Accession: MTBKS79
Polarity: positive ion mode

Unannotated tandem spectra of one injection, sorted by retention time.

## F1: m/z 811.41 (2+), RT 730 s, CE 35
S 33-100%: 736.73	680.53. M 8-33%: 737.41	788.20	1165.53	679.79	722.78	666.54	793.47	1164.54	788.98	665.77	1222.53. W 0-8%: 728.03	1066.51	1166.54	723.53	1221.54	1065.43	738.07.

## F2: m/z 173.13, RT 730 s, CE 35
S 33-100%: 156.14. M 8-33%: 155.06	132.08	145.16	117.05	131.14. W 0-8%: 163.50	164.19	127.20.

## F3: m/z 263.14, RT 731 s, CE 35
S 33-100%: 132.10. M 8-33%: 86.13.

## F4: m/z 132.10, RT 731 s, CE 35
S 33-100%: 86.12.

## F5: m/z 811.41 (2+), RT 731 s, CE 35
S 33-100%: 736.60	680.06. M 8-33%: 737.56	1164.51	788.08	793.50	681.01	1165.55	723.06. W 0-8%: 666.41	1221.60	1065.43	665.78	728.04	722.39	1222.67	1166.57	801.77	1066.48.

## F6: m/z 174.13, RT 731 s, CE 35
S 33-100%: 156.08	130.14	128.09	157.13	132.20. M 8-33%: 114.08	145.16	146.21	159.26	110.17	100.15	118.14	102.24	133.22. W 0-8%: 142.15	153.25	59.11	151.72	98.33.

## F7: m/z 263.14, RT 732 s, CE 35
S 33-100%: 132.14. M 8-33%: 86.16.

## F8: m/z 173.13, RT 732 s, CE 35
S 33-100%: 156.10. M 8-33%: 155.27	145.09	132.11. W 0-8%: 109.13	131.18.

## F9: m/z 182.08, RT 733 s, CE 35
S 33-100%: 165.07. M 8-33%: 136.11.

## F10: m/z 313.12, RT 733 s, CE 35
S 33-100%: 182.06.

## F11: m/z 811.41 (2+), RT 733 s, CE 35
S 33-100%: 736.63	680.43. M 8-33%: 737.49	679.79	788.17	1164.50	1165.65	793.50	722.63	666.65	1221.59. W 0-8%: 801.83	665.94	1222.57	788.98	1065.57	1066.59	727.81	994.47.

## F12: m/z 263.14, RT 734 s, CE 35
S 33-100%: 132.11. M 8-33%: 86.21.

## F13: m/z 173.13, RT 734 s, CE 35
S 33-100%: 156.21. M 8-33%: 155.18	145.04	109.01	130.32	132.07. W 0-8%: 131.26	127.29.

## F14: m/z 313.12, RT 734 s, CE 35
S 33-100%: 182.06.

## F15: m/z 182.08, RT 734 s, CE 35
S 33-100%: 165.07. M 8-33%: 136.11.

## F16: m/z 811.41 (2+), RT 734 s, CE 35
S 33-100%: 737.10	680.21	736.47. M 8-33%: 788.15	722.79	666.19	1165.62	1164.70	680.98. W 0-8%: 1222.66	1066.47	794.11	728.06	793.28	737.95	788.99	801.78	1166.55	1065.48.

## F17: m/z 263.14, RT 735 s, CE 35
S 33-100%: 132.14. W 0-8%: 86.16.

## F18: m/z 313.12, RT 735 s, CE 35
S 33-100%: 182.09.

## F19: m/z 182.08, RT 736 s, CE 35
S 33-100%: 165.03. M 8-33%: 136.21.

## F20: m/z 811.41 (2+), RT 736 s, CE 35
S 33-100%: 736.64	680.12. M 8-33%: 737.49	788.25	1164.57	1165.63	680.97	666.61	722.69. W 0-8%: 793.21	1222.59	1066.43	727.86	801.88	789.13	1065.43	665.83	1221.61	1166.55.

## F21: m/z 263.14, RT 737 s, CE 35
S 33-100%: 132.10. W 0-8%: 86.23.

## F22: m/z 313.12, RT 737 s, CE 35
S 33-100%: 182.09.

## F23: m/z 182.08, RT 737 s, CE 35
S 33-100%: 165.02. M 8-33%: 136.18.

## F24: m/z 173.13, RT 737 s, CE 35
S 33-100%: 156.15. M 8-33%: 155.30	132.04	109.11	145.08. W 0-8%: 131.29	163.58.

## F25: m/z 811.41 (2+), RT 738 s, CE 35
S 33-100%: 736.73	680.17	737.51. M 8-33%: 788.51	1165.63	723.04	681.06	1164.61. W 0-8%: 1222.55	666.39	1166.68	793.32	1065.51	1066.50	794.02	728.50	1221.53	665.76.

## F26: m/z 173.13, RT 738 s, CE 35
S 33-100%: 156.21. M 8-33%: 155.18	132.08	145.27. W 0-8%: 109.08	130.23	163.68	129.00	164.37	144.65.

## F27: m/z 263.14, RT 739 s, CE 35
S 33-100%: 132.11. M 8-33%: 86.15.

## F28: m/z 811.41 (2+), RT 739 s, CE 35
S 33-100%: 736.70	680.07. M 8-33%: 1164.54	666.14	722.73	788.57	1165.50	787.88. W 0-8%: 680.97	793.20	1221.61	1065.42	1066.52	802.12.

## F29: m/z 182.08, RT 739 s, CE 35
S 33-100%: 165.02. M 8-33%: 136.14.

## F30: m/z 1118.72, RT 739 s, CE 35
S 33-100%: 1070.93	1092.15. M 8-33%: 760.97.
